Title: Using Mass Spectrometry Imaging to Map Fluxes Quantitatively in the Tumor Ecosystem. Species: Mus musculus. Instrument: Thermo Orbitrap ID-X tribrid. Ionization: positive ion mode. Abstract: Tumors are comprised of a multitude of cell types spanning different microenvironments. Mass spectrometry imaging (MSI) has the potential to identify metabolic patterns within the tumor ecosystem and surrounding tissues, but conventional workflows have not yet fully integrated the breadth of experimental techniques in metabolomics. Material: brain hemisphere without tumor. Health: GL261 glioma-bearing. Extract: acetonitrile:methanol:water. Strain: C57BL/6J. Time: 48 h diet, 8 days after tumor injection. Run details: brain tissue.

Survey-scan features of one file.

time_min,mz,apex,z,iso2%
0.61,92.037,9.0e5,1,-
0.61,212.095,3.6e5,1,-
0.61,92.036,2.0e5,-,-
0.61,91.029,1.9e5,1,-
0.61,79.042,1.5e5,1,27
0.68,766.559,3.5e5,1,-
0.68,884.544,3.1e5,1,18
0.68,816.575,1.8e5,1,-
0.70,836.543,4.6e6,1,15
0.70,788.544,4.9e5,1,68
0.70,790.559,3.8e5,1,-
0.70,812.544,3.5e5,1,19
0.70,834.528,1.6e5,1,94
0.70,92.949,1.5e5,-,-
0.70,79.042,1.3e5,-,-
0.70,880.513,1.2e5,1,-
0.70,627.534,9.1e4,-,-
0.70,93.060,7.3e4,-,-
0.73,663.454,4.2e5,1,-
0.73,728.559,4.0e5,1,-
0.73,658.541,2.0e5,-,-
0.73,840.575,1.7e5,1,-
0.73,876.559,1.7e5,1,-
0.73,663.576,1.4e5,-,-
0.73,820.585,1.2e5,-,-
0.73,810.681,1.0e5,1,-
0.76,806.569,1.1e7,1,-
0.76,810.600,7.3e6,1,15
0.76,788.616,5.4e6,1,12
0.76,427.378,3.9e6,1,4
0.76,834.600,3.9e6,1,12
0.76,786.601,3.7e6,1,-
0.76,832.585,2.4e6,1,-
0.76,792.554,1.7e6,1,10
0.76,764.523,1.1e6,1,-
0.76,748.528,9.6e5,1,-
0.76,768.554,9.0e5,1,16
0.76,776.559,8.7e5,1,28
0.76,774.543,5.3e5,1,-
0.76,750.543,5.2e5,1,-
0.76,86.952,5.0e5,-,-
0.76,782.547,4.9e5,1,-
0.76,89.618,4.7e5,-,-
0.76,752.559,4.6e5,1,-
0.76,680.480,4.5e5,1,-
0.76,838.631,4.1e5,1,-
0.76,173.478,3.6e5,-,-
0.76,814.632,3.1e5,1,-
0.76,854.569,3.0e5,1,18
0.76,90.066,3.0e5,-,-
0.76,878.569,2.8e5,1,-
0.76,740.523,2.7e5,1,-
0.76,746.570,2.4e5,-,-
0.76,724.528,2.4e5,1,25
0.76,87.063,2.1e5,-,-
0.76,87.624,2.1e5,-,-
0.76,796.585,2.0e5,1,-
0.76,89.730,1.9e5,-,-
0.76,830.570,1.7e5,1,-
0.76,744.554,1.6e5,1,-
0.76,702.543,1.5e5,1,-
0.76,761.548,1.4e5,-,-
0.76,87.400,1.4e5,-,-
0.76,780.589,1.4e5,-,-
0.76,730.574,1.3e5,-,-
0.76,315.253,1.3e5,-,-
0.76,84.732,1.3e5,-,-
0.76,840.554,1.1e5,-,-
0.76,718.538,1.1e5,1,-
0.76,92.733,1.1e5,-,-
0.76,718.575,1.0e5,1,-
0.76,860.616,1.0e5,-,-
0.76,744.591,1.0e5,1,-
0.76,720.554,1.0e5,-,-
0.76,732.529,7.7e4,-,-
0.76,720.591,7.6e4,-,-
0.76,756.590,7.4e4,-,-
0.79,782.570,1.1e7,1,10
0.79,444.405,1.5e6,1,3
0.79,81.618,2.9e5,-,-
0.79,774.601,1.7e5,-,-
0.79,760.532,1.2e5,-,-
0.79,190.145,1.1e5,-,-
0.79,858.601,9.9e4,-,-
0.82,760.585,3.5e7,1,11
0.82,734.570,7.6e6,1,12
0.82,732.554,3.0e6,1,-
0.82,758.570,2.3e6,1,68
0.82,84.509,1.5e6,-,-
0.82,706.538,5.4e5,1,10
0.82,746.606,4.1e5,1,-
0.82,780.554,2.5e5,1,-
0.82,173.476,2.3e5,-,-
0.82,756.554,1.5e5,-,-
0.82,570.283,1.3e5,-,-
0.82,816.647,1.2e5,-,-
0.82,415.201,1.1e5,1,-
0.82,772.621,7.6e4,-,-
0.84,84.621,6.6e5,-,-
0.84,760.544,2.9e5,-,-
0.84,113.060,2.9e5,-,-
0.84,804.554,1.5e5,1,-
0.84,747.573,1.1e5,1,-
0.84,318.191,1.1e5,-,-
0.84,119.085,9.3e4,-,-
0.84,275.258,8.3e4,-,-
0.84,730.538,7.0e4,1,-
0.87,731.606,7.8e5,1,13
0.87,729.591,6.3e5,1,-
0.87,415.203,2.1e5,1,-
0.87,734.540,1.8e5,-,-
0.87,427.369,1.5e5,-,-
0.87,289.274,1.3e5,-,-
0.87,732.534,1.1e5,-,-
0.87,81.730,1.1e5,-,-
0.87,665.419,9.8e4,-,-
0.87,81.395,9.5e4,-,-
0.87,775.604,9.3e4,-,-
0.87,267.172,8.9e4,-,-
0.87,89.842,8.5e4,-,-
0.87,488.358,8.1e4,-,-
0.87,291.216,7.8e4,-,-
0.87,460.269,7.7e4,-,-
0.87,226.180,7.4e4,-,-
0.87,768.589,7.4e4,-,-
0.87,493.650,7.3e4,-,-
0.90,415.212,2.6e6,1,3
0.90,432.238,1.3e6,1,4
0.90,247.154,2.7e5,-,-
0.93,251.185,4.2e5,-,-
0.93,526.293,4.1e5,1,-
0.93,117.090,2.3e5,-,-
0.93,217.107,1.1e5,-,-
0.93,281.138,9.0e4,-,-
0.96,426.358,1.2e6,1,7
0.96,568.340,3.4e5,1,-
0.96,448.342,3.1e5,1,-
0.96,473.265,2.9e5,1,-
0.96,428.373,2.9e5,1,-
0.96,502.293,2.5e5,1,-
0.96,496.326,2.1e5,1,-
0.96,464.314,1.8e5,1,-
0.96,480.309,1.8e5,1,-
0.96,122.096,1.6e5,1,-
0.96,115.075,1.2e5,-,-
0.96,432.280,8.0e4,-,-
0.96,466.329,7.1e4,-,-
0.98,193.143,5.3e6,1,-
0.98,522.356,2.0e6,1,5
0.98,544.340,5.1e5,1,-
0.98,210.170,1.7e5,-,-
0.98,454.293,1.6e5,1,-
0.98,424.342,1.4e5,1,-
0.98,388.254,1.1e5,-,-
0.98,215.125,1.0e5,-,-
0.98,209.138,7.0e4,-,-
1.01,496.340,5.3e6,1,4
1.01,400.342,1.7e6,1,3
1.01,524.371,1.4e6,1,5
1.01,372.311,1.1e6,1,2
1.01,92.037,6.8e5,-,-
1.01,398.327,5.3e5,1,21
1.01,122.096,3.7e5,1,-
1.01,370.295,3.0e5,1,-
1.01,482.324,2.3e5,1,-
1.01,344.228,2.3e5,-,-
1.01,494.324,1.3e5,1,69
1.01,91.029,1.2e5,-,-
1.01,520.340,9.9e4,-,-
1.01,300.202,8.9e4,-,-
1.01,327.201,8.4e4,-,-
1.01,135.102,8.4e4,-,-
1.01,118.094,7.8e4,-,-
1.01,550.387,7.6e4,-,-
1.04,344.280,4.3e5,1,-
1.07,114.090,3.4e5,-,-
1.07,92.036,1.8e5,-,-
1.07,763.603,1.1e5,-,-
1.10,190.107,3.5e5,-,-
1.10,232.154,2.7e5,-,-
1.10,201.039,8.8e4,-,-
1.10,115.095,7.3e4,-,-
1.13,212.095,1.2e6,1,-
1.13,171.113,3.3e5,1,-
1.13,127.073,1.9e5,-,-
1.13,194.085,1.3e5,1,-
1.13,81.045,1.0e5,-,-
1.13,144.982,9.7e4,-,-
1.13,123.053,6.9e4,-,-
1.16,84.509,2.4e5,-,-
1.16,80.049,9.0e4,-,-
1.22,123.055,4.6e6,1,-
1.28,80.049,1.8e5,-,-
1.35,81.045,1.4e5,-,-
1.35,79.042,1.4e5,-,-
1.38,92.037,6.7e5,-,-
1.38,91.029,1.2e5,-,-
1.47,122.096,2.0e5,-,-
1.50,79.042,1.4e5,-,-
1.50,80.049,1.1e5,-,-
